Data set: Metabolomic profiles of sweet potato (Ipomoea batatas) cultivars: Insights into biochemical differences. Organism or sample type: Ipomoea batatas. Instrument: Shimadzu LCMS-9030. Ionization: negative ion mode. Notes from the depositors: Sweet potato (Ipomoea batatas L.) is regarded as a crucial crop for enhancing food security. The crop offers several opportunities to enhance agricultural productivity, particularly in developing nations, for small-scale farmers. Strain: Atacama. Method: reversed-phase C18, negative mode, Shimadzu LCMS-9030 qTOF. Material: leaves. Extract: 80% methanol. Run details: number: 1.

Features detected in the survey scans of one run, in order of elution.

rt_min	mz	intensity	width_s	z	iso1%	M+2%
3.07	191.0185	4.6e3	2	-	-	-
3.07	796.0726	1.1e3	21	-	-	-
3.07	353.0120	4.2e3	3	-	-	-
3.07	191.0037	3.8e3	2	-	-	-
3.07	379.5439	1.7e3	14	-	-	-
3.07	709.6642	1.3e3	2	-	-	-
3.08	707.8452	1.6e3	1	-	-	-
3.08	709.0535	1.4e3	3	-	-	-
3.09	773.0979	1.6e3	18	-	-	-
3.09	557.0939	1.4e3	22	-	-	-
3.09	707.8304	1.3e3	2	-	-	-
3.09	353.3666	1.1e3	11	-	-	-
3.10	708.1060	1.4e3	1	-	-	-
3.10	499.0169	1.1e3	21	-	-	-
3.10	354.0537	1.7e3	2	-	-	-
3.10	745.6338	1.1e3	19	-	-	-
3.10	353.9409	1.3e3	3	-	-	-
3.11	567.5824	1.2e3	16	-	-	-
3.11	708.0939	1.5e3	1	-	-	-
3.12	353.6567	2.0e3	5	-	-	-
3.12	472.0258	2.8e3	18	-	-	-
3.12	707.8956	1.4e3	3	-	-	-
3.13	772.0951	2.9e3	20	-	-	-
3.13	708.9546	2.4e3	5	-	-	-
3.13	797.0782	1.4e3	15	-	-	-
3.13	443.0832	2.4e3	12	-	-	-
3.13	710.1302	1.2e3	1	-	-	-
3.13	708.1329	1.1e3	2	-	-	-
3.14	707.9828	1.1e3	2	-	-	-
3.14	709.1155	2.1e3	2	-	-	-
3.14	707.8046	1.9e3	1	-	-	-
3.14	454.0152	4.1e3	23	-	-	-
3.14	708.0453	1.8e3	1	-	-	-
3.14	708.1073	1.8e3	2	-	-	-
3.14	391.0508	1.7e3	2	-	-	-
3.15	389.0642	1.8e3	31	-	-	-
3.15	707.9391	1.2e3	2	-	-	-
3.16	353.3304	1.9e3	11	-	-	-
3.16	352.9664	1.9e3	3	-	-	-
3.16	353.3601	2.0e3	2	-	-	-
3.16	747.1407	1.1e3	18	-	-	-
3.17	708.0126	1.4e3	3	-	-	-
3.17	353.9226	1.3e3	2	-	-	-
3.17	353.0066	3.9e3	2	-	-	-
3.17	178.9918	1.9e3	2	-	-	-
3.17	709.5317	1.1e3	2	-	-	-
3.18	353.5390	1.2e3	1	-	-	-
3.18	353.5964	2.7e3	11	-	-	-
3.18	707.8010	1.2e3	1	-	-	-
3.19	707.8826	1.6e3	2	-	-	-
3.20	707.9143	1.8e3	2	-	-	-
3.20	353.8976	1.4e3	4	-	-	-
3.20	751.1473	2.7e3	30	1	33	-
3.20	178.9947	2.4e3	1	-	-	-
3.20	710.1332	1.2e3	2	-	-	-
3.21	354.0562	1.7e3	2	-	-	-
3.21	717.1663	1.1e3	25	-	-	-
3.21	353.4840	3.7e3	10	-	-	-
3.22	749.1539	1.7e3	33	-	-	-
3.22	353.4306	2.0e3	7	-	-	-
3.22	173.0075	1.2e3	5	-	-	-
3.23	417.1037	2.1e3	20	-	-	-
3.23	367.0644	3.9e3	10	-	-	-
3.23	178.9937	2.8e3	3	-	-	-
3.23	541.1169	4.7e3	11	-	-	-
3.23	587.0452	2.6e3	11	-	-	-
3.24	411.9885	4.1e3	9	-	-	-
3.24	354.2545	1.4e3	12	-	-	-
3.24	353.2761	1.3e3	2	-	-	-
3.24	135.0129	4.0e3	3	-	-	-
3.25	763.1040	2.3e3	29	1	43	41
3.25	708.0752	1.4e3	2	-	-	-
3.25	661.0111	1.3e3	12	-	-	-
3.25	708.9359	2.6e3	6	-	-	-
3.25	707.9617	1.7e3	3	-	-	-
3.26	712.1807	1.2e3	3	-	-	-
3.26	135.0090	4.4e3	2	-	-	-
3.26	707.0749	1.2e3	1	-	-	-
3.26	710.1231	1.9e3	3	-	-	-
3.26	733.6403	1.5e3	12	-	-	-
3.26	368.0686	1.1e3	8	-	-	-
3.27	181.0397	3.5e3	14	-	-	-
3.27	553.1199	2.2e3	12	-	-	-
3.27	353.8750	2.4e3	8	-	-	-
3.27	659.0111	1.2e3	11	-	-	-
3.27	351.5700	1.1e3	5	-	-	-
3.28	707.0183	1.4e3	2	-	-	-
3.28	540.1195	1.3e3	11	-	-	-
3.28	708.1139	1.2e3	3	-	-	-
3.28	360.0812	1.5e3	10	-	-	-
3.28	356.0795	1.1e3	4	-	-	-
3.29	707.0312	1.4e3	1	-	-	-
3.29	179.3500	1.4e3	10	-	-	-
3.29	354.3442	3.0e3	15	-	-	-
3.29	710.1365	1.7e3	2	-	-	-
3.29	921.6786	1.9e3	12	-	-	-
3.29	354.0321	1.8e3	2	-	-	-
3.29	759.0989	1.3e3	13	-	-	-
3.30	542.1228	1.8e3	14	1	31	-
3.30	760.5980	1.3e3	15	1	57	-
3.31	709.5315	2.0e3	5	-	-	-
3.31	734.1434	1.3e3	19	-	-	-
3.31	179.0742	1.9e3	8	-	-	-
3.31	355.3072	1.3e3	9	-	-	-
3.31	351.6840	1.1e3	3	-	-	-
3.31	353.8298	3.2e3	5	-	-	-
3.31	732.1724	2.4e3	28	-	-	-
3.32	707.6678	1.5e3	4	-	-	-
3.32	923.1818	1.4e3	15	2	61	-
3.32	135.0116	4.4e3	9	-	-	-
3.32	178.9931	3.7e3	9	-	-	-
3.32	708.4589	1.5e3	4	-	-	-
3.32	351.6187	1.1e3	2	2	64	-
3.33	134.0368	2.7e3	16	-	-	-
3.33	744.6302	2.1e3	17	-	-	-
3.33	707.0019	1.6e3	2	-	-	-
3.33	707.3576	2.5e3	1	-	-	-
3.33	708.6778	2.1e3	6	-	-	-
3.33	762.1030	3.2e3	27	-	-	-
3.33	758.0993	1.4e3	23	-	-	-
3.33	355.2308	1.3e3	18	-	-	-
3.33	355.6546	1.1e3	8	-	-	-
3.34	136.0481	3.6e3	17	-	-	-
3.34	354.4574	2.6e3	16	3	63	-
3.34	922.1813	2.4e3	14	2	66	-
3.34	707.0818	2.1e3	3	-	-	-
3.34	354.2316	1.8e3	21	-	-	-
3.34	351.6577	1.7e3	4	-	-	-
3.34	354.8397	1.6e3	16	-	-	-
3.34	709.4919	1.4e3	13	2	119	-
3.34	704.1756	1.1e3	4	-	-	-
3.34	353.9430	3.4e3	14	-	-	-
3.34	354.8665	1.5e3	17	-	-	-
3.34	711.1384	1.5e3	4	-	-	-
3.34	356.0796	1.4e3	7	-	-	-
3.34	355.5363	1.3e3	12	-	-	-
3.34	453.0580	1.3e3	14	-	-	-
3.34	355.6224	1.2e3	12	-	-	-
3.34	906.2142	1.2e3	6	-	-	-
3.35	353.9211	2.8e3	4	-	-	-
3.35	354.6895	2.0e3	17	-	-	-
3.35	857.2369	1.9e3	12	1	44	-
3.35	353.9670	4.0e3	14	-	-	-
3.35	709.0870	3.1e3	9	-	-	-
3.35	515.1401	3.0e3	11	-	-	-
3.35	353.7016	2.5e3	13	3	104	-
3.35	354.7465	2.0e3	16	-	-	-
3.35	355.5643	1.2e3	16	-	-	-
3.35	355.5932	1.2e3	15	-	-	-
3.35	452.0609	3.4e3	17	-	-	-
3.35	709.0243	3.2e3	10	1	69	-
3.35	355.2050	1.5e3	15	-	-	-
3.35	710.6840	1.4e3	12	-	-	-
3.36	707.6122	3.0e3	9	-	-	-
3.36	707.6800	2.3e3	4	3	120	-
3.36	709.9554	1.5e3	12	-	-	-
3.36	351.7190	1.2e3	1	-	-	-
3.36	707.7777	4.5e3	9	-	-	-
3.36	707.9348	3.7e3	7	-	-	-
3.36	707.7112	3.2e3	6	1	49	-
3.36	354.4328	2.6e3	19	-	-	-
3.36	354.8125	1.7e3	14	-	-	-
3.36	710.2765	1.3e3	8	-	-	-
3.36	706.9294	1.3e3	3	-	-	-
3.36	709.4070	1.1e3	9	3	90	-
3.37	353.5940	4.3e3	14	-	-	-
3.37	707.9016	3.8e3	7	3	97	-
3.37	728.1746	2.6e3	13	-	-	-
3.37	354.3017	2.6e3	16	-	-	-
3.37	354.2081	2.1e3	16	3	97	-
3.37	708.6441	1.9e3	7	-	-	-
3.37	709.5887	1.8e3	6	2	121	-
3.37	709.9113	1.4e3	6	-	-	-
3.37	706.9483	1.2e3	2	-	-	-
3.37	353.4597	4.8e3	14	-	-	-
3.37	353.7638	4.5e3	12	-	-	-
3.37	708.9351	4.4e3	4	-	-	-
3.37	707.8070	4.0e3	9	-	-	-
3.37	709.1203	3.2e3	8	-	-	-
3.37	658.1568	3.1e3	9	-	-	-
3.37	707.6473	2.6e3	4	-	-	-
3.37	354.3890	2.4e3	17	3	80	-
3.37	354.6595	1.9e3	16	-	-	-
3.37	353.3903	4.6e3	15	3	84	-
3.37	353.6797	3.7e3	14	-	-	-
3.37	353.8550	3.7e3	14	-	-	-
3.37	707.9615	3.1e3	7	-	-	-
3.37	354.4832	2.6e3	16	-	-	-
3.37	353.9905	2.6e3	3	-	-	-
3.37	709.5585	1.9e3	2	-	-	-
3.37	352.0774	1.7e3	21	-	-	-
3.37	708.5198	1.5e3	8	-	-	-
3.38	707.7434	4.5e3	9	-	-	-
3.38	707.8746	4.1e3	8	-	-	-
3.38	354.3656	2.9e3	17	-	-	-
3.38	708.8337	2.8e3	6	-	-	-
3.38	709.3688	1.2e3	5	-	-	-
3.38	353.6367	3.9e3	14	-	-	-
3.38	707.9910	3.7e3	5	2	47	-
3.38	707.5263	3.4e3	8	-	-	-
3.38	354.4103	2.6e3	16	-	-	-
3.38	708.5824	2.3e3	8	-	-	-
3.38	354.6332	1.7e3	17	-	-	-
3.38	835.0636	1.2e3	28	-	-	-
3.38	352.4417	1.1e3	2	-	-	-
3.39	708.9915	3.9e3	10	-	-	-
3.39	708.8652	2.8e3	11	-	-	-
3.39	354.1429	2.4e3	12	-	-	-
3.39	708.4600	2.4e3	3	-	-	-
3.39	353.4310	2.2e3	4	-	-	-
3.39	708.4282	2.2e3	7	3	122	-
3.39	354.5643	1.4e3	16	-	-	-
3.39	710.7713	1.2e3	6	2	85	-
3.39	710.5932	1.2e3	4	-	-	-
3.39	353.7876	4.3e3	15	-	-	-
3.39	708.1114	3.0e3	6	2	78	-
3.39	353.6607	2.7e3	15	-	-	-
3.39	354.3256	2.4e3	14	-	-	-
3.39	708.5516	2.1e3	9	2	136	-
3.39	709.4503	1.8e3	6	-	-	-
3.39	709.6616	1.6e3	7	-	-	-
3.39	161.0238	1.4e3	10	-	-	-
3.39	709.6993	1.3e3	11	-	-	-
3.39	355.6515	1.2e3	5	-	-	-
3.39	709.8373	1.1e3	5	-	-	-
3.39	708.1418	4.5e3	6	-	-	-
3.39	708.9590	4.1e3	6	-	-	-
3.39	707.8420	3.7e3	7	-	-	-
3.39	708.0801	3.2e3	8	-	-	-
3.39	354.2546	1.7e3	7	-	-	-
3.39	351.5180	1.3e3	2	-	-	-
3.39	706.9613	1.2e3	2	-	-	-
3.39	712.2086	1.1e3	5	-	-	-
3.40	708.0512	2.6e3	8	3	79	-
3.40	708.8031	2.4e3	10	-	-	-
3.40	354.2768	2.4e3	17	-	-	-
3.40	865.2056	1.8e3	11	-	-	-
3.40	710.0601	1.6e3	9	2	84	-
3.40	705.1002	1.2e3	8	-	-	-
3.40	351.0147	1.1e3	1	-	-	-
3.40	352.0367	1.1e3	1	-	-	-
3.40	353.8766	2.9e3	7	-	-	-
3.40	710.1370	2.3e3	3	-	-	-
3.40	709.2711	2.0e3	3	2	78	-
3.40	710.7300	1.1e3	5	3	82	-
3.41	708.9021	3.7e3	8	-	-	-
3.41	709.2402	1.3e3	2	-	-	-
3.41	351.0721	2.7e3	35	-	-	-
3.41	710.5016	1.8e3	1	-	-	-
3.41	709.6240	1.7e3	8	-	-	-
3.41	721.1628	1.4e3	24	1	53	-
3.41	481.0010	1.3e3	13	-	-	-
3.41	354.7677	1.2e3	11	-	-	-
3.41	355.3097	1.2e3	1	-	-	-
3.42	485.0398	1.2e3	8	-	-	-
3.42	708.4595	1.2e3	2	-	-	-
3.42	709.8712	1.1e3	7	-	-	-
3.43	671.1650	1.5e3	8	-	-	-
3.43	753.1936	2.4e3	9	1	46	-
3.43	716.1681	1.2e3	2	-	-	-
3.43	383.0081	2.3e3	9	-	-	-
3.43	353.4305	2.2e3	3	-	-	-
3.44	484.1033	1.3e3	9	-	-	-
3.44	427.0880	1.2e3	6	-	-	-
3.44	715.1697	2.0e3	30	-	-	-
3.44	707.0625	1.7e3	2	-	-	-
3.44	467.1597	1.3e3	8	-	-	-
3.44	549.0904	1.1e3	5	-	-	-
3.45	435.0697	4.7e3	28	-	-	-
3.45	721.1987	1.5e3	6	-	-	-
3.45	367.1037	2.2e3	10	-	-	-
3.45	354.0551	1.8e3	2	-	-	-
3.45	707.1091	1.8e3	2	-	-	-
3.45	192.0142	1.1e3	2	-	-	-
3.45	545.1501	1.7e3	6	-	-	-
3.45	449.0848	1.5e3	7	-	-	-
3.46	465.0734	3.2e3	26	1	33	-
3.46	135.0117	2.4e3	3	-	-	-
3.46	706.1032	1.1e3	10	-	-	-
3.46	376.0734	2.4e3	8	-	-	-
3.46	737.1937	1.8e3	8	-	-	-
3.46	455.1031	1.6e3	10	-	-	-
3.47	303.0544	1.9e3	8	-	-	-
3.47	467.0158	1.9e3	7	-	-	-
3.47	657.1651	1.6e3	5	-	-	-
3.47	353.3672	1.4e3	2	-	-	-
3.47	281.0696	1.2e3	6	-	-	-
3.47	399.0985	4.3e3	9	-	-	-
3.47	437.0416	1.2e3	7	-	-	-
3.48	411.0467	2.3e3	5	1	25	46
3.48	897.1414	2.0e3	10	1	47	-
3.48	695.1831	4.5e3	5	1	37	18
3.48	683.1854	2.6e3	5	1	38	-
3.48	651.1573	3.1e3	6	1	44	-
3.48	207.0509	1.9e3	6	-	-	-
3.48	472.0987	1.3e3	6	-	-	-
3.48	691.1883	1.2e3	5	-	-	-
3.48	595.1281	1.2e3	4	-	-	-
3.49	717.1681	2.4e3	11	1	40	-
3.49	511.1460	1.5e3	4	-	-	-
3.49	273.0072	1.4e3	6	-	-	-
3.49	411.0027	1.1e3	4	-	-	-
3.49	297.0630	3.6e3	6	-	-	-
3.49	459.1512	2.9e3	7	1	26	-
3.49	290.9635	1.7e3	7	-	-	-
3.49	858.1661	1.5e3	10	-	-	-
3.49	909.2251	3.0e3	6	1	46	-
3.49	803.1703	1.5e3	4	-	-	-
3.49	813.2459	1.3e3	9	-	-	-
3.49	391.0636	1.2e3	6	-	-	-
3.50	705.0992	2.3e3	7	-	-	-
3.50	357.0594	1.6e3	6	-	-	-
3.50	429.0141	1.4e3	7	-	-	-
3.50	727.1555	1.1e3	3	-	-	-
3.50	391.0437	1.1e3	6	-	-	-
3.50	471.0973	3.9e3	9	-	-	-
3.50	467.1234	2.3e3	10	-	-	-
3.51	661.1195	1.1e3	3	-	-	-
3.51	417.5880	1.1e3	7	-	-	-
3.52	662.1304	4.3e3	7	-	-	-
3.52	933.2302	4.6e3	5	1	42	23
3.52	627.1472	1.8e3	6	-	-	-
3.53	327.0519	4.9e3	8	-	-	-
3.53	371.0954	1.6e3	4	-	-	-
3.53	891.2163	1.3e3	5	-	-	-
3.53	675.1583	1.2e3	6	-	-	-
3.53	698.1255	1.2e3	7	-	-	-
3.54	515.1212	3.6e3	5	1	33	-
3.54	723.1782	2.9e3	10	1	41	24
3.54	353.0429	1.4e3	2	-	-	-
3.54	377.0555	1.6e3	7	-	-	-
3.54	953.2477	1.4e3	6	-	-	-
3.55	697.1176	1.7e3	5	-	-	-
3.55	353.0174	1.7e3	2	-	-	-
3.55	452.0063	1.2e3	9	-	-	-
3.55	516.1327	1.2e3	2	-	-	-
3.55	712.0795	1.1e3	6	-	-	-
3.55	661.1682	3.4e3	7	1	26	-
3.55	635.1309	1.9e3	6	-	-	-
3.55	826.1972	1.1e3	6	-	-	-
3.56	682.1515	4.2e3	6	-	-	-
3.56	713.0854	2.0e3	5	1	37	-
3.56	305.4387	1.8e3	4	-	-	-
3.56	982.2284	1.7e3	4	1	58	-
3.56	353.4566	1.3e3	4	-	-	-
3.56	306.1985	1.2e3	6	-	-	-
3.56	305.4128	1.2e3	3	-	-	-
3.56	336.0806	1.1e3	5	-	-	-
3.56	308.0703	3.9e3	7	-	-	-
3.56	305.4819	2.3e3	4	-	-	-
3.56	353.4848	1.5e3	5	-	-	-
3.56	557.1520	1.3e3	8	-	-	-
3.56	305.6394	1.2e3	4	-	-	-
3.56	601.1402	1.1e3	7	1	48	-
3.56	353.1427	2.9e3	4	-	-	-
3.56	703.1386	2.7e3	9	1	43	-
3.56	305.2945	1.5e3	1	-	-	-
3.56	427.0708	1.3e3	7	-	-	-
3.56	353.3291	1.2e3	2	-	-	-
3.56	305.7201	1.2e3	4	-	-	-
3.56	305.7035	1.1e3	2	-	-	-
3.57	363.0755	4.2e3	7	1	19	-
3.57	634.1328	2.1e3	6	-	-	-
3.57	515.1358	4.4e3	4	-	-	-
3.57	854.1913	1.7e3	5	1	76	-
3.58	683.1517	2.4e3	6	-	-	-
3.58	305.5020	1.3e3	4	-	-	-
3.58	733.1446	1.7e3	6	-	-	-
3.58	853.1887	3.9e3	6	-	-	-
3.58	305.5405	1.2e3	1	-	-	-
3.59	784.1518	1.4e3	8	-	-	-
3.59	305.3853	1.4e3	3	-	-	-
3.59	841.2061	3.0e3	12	-	-	-
3.59	859.1738	2.8e3	9	1	49	-
3.59	549.1222	1.9e3	12	-	-	-
3.59	305.0319	1.6e3	2	-	-	-
3.59	863.2248	1.2e3	4	1	51	-
3.59	353.6955	1.1e3	2	-	-	-
3.59	385.1514	1.1e3	8	-	-	-
3.60	861.1898	1.9e3	9	-	-	-
3.60	509.1307	1.7e3	6	-	-	-
3.60	613.1348	1.1e3	5	-	-	-
3.60	361.0603	1.1e3	6	-	-	-
3.61	901.2092	1.9e3	5	-	-	-
3.61	652.1791	1.1e3	3	-	-	-
3.61	382.1144	2.1e3	5	-	-	-
3.61	646.1785	3.1e3	12	-	-	-
3.61	723.1689	1.3e3	2	-	-	-
3.61	947.1954	1.2e3	4	-	-	-
3.62	313.0718	4.4e3	7	-	-	-
3.62	267.0663	1.1e3	7	-	-	-
3.62	715.1321	1.1e3	4	-	-	-
3.62	891.1981	3.2e3	6	-	-	-
3.62	769.2054	2.6e3	6	-	-	-
3.62	618.1402	1.6e3	7	-	-	-
3.62	635.1181	1.5e3	2	-	-	-
3.62	704.1492	1.4e3	9	-	-	-
3.62	517.1431	1.3e3	2	-	-	-
3.62	651.1043	1.3e3	5	-	-	-
3.63	907.1938	3.2e3	8	1	49	45
